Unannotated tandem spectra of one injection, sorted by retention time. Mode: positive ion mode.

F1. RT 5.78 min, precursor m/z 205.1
205.0	100
56.9	90
145.9	67
55.9	63
186.9	57
186.9	57
97.9	55
149.0	51
100.9	49
114.9	45
101.9	42
72.9	36
96.9	21
71.9	18

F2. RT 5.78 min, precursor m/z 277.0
128.8	100
198.9	83
173.8	77
277.0	49

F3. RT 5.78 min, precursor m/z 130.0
55.9	100
84.0	51
56.0	48
72.9	35
77.0	32
70.9	31
84.0	17
71.0	16
58.0	14

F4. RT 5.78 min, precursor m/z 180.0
55.9	100
77.0	15
138.9	13

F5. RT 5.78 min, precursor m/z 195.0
149.0	100
94.0	66
195.0	57
121.0	30
93.0	26
55.9	10

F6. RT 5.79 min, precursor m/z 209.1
149.8	100
132.8	63
167.8	62
149.0	39
190.8	34
72.9	33
177.8	17
132.9	14
209.0	11
121.0	7
160.8	6
167.0	6
150.8	5
177.8	4

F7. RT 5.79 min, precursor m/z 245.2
132.8	100

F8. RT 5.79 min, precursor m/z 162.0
55.9	100
57.9	98
99.9	56
72.9	36
58.9	34
55.9	25
70.9	20
89.9	18

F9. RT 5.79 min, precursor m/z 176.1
55.9	100
115.9	35
72.9	31
56.9	30
99.9	30
71.9	17
111.9	13
77.0	5
117.9	4

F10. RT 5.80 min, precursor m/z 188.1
101.9	100
55.9	79
188.0	78
93.0	68
56.9	64
55.9	63
56.9	53
146.8	51
129.8	48
57.9	43
72.9	36
145.9	34
59.9	33

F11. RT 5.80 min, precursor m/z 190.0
89.0	100
144.0	90
65.0	30
55.9	9

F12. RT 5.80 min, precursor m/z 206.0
72.9	100
55.9	97
77.0	53
70.9	22
56.9	20
55.9	19
95.9	17
89.9	8

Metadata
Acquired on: ABI Sciex 5600 TripleTOF
Material: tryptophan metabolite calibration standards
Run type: standard
Method: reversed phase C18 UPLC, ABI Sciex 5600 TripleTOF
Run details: chromatography: Reversed phase; ACQUITY UPLC BEH C18 (100 x 2.1mm,1.7um); diluted factor: 1
Study: Tryptophan metabolites in human sera on a defined diet
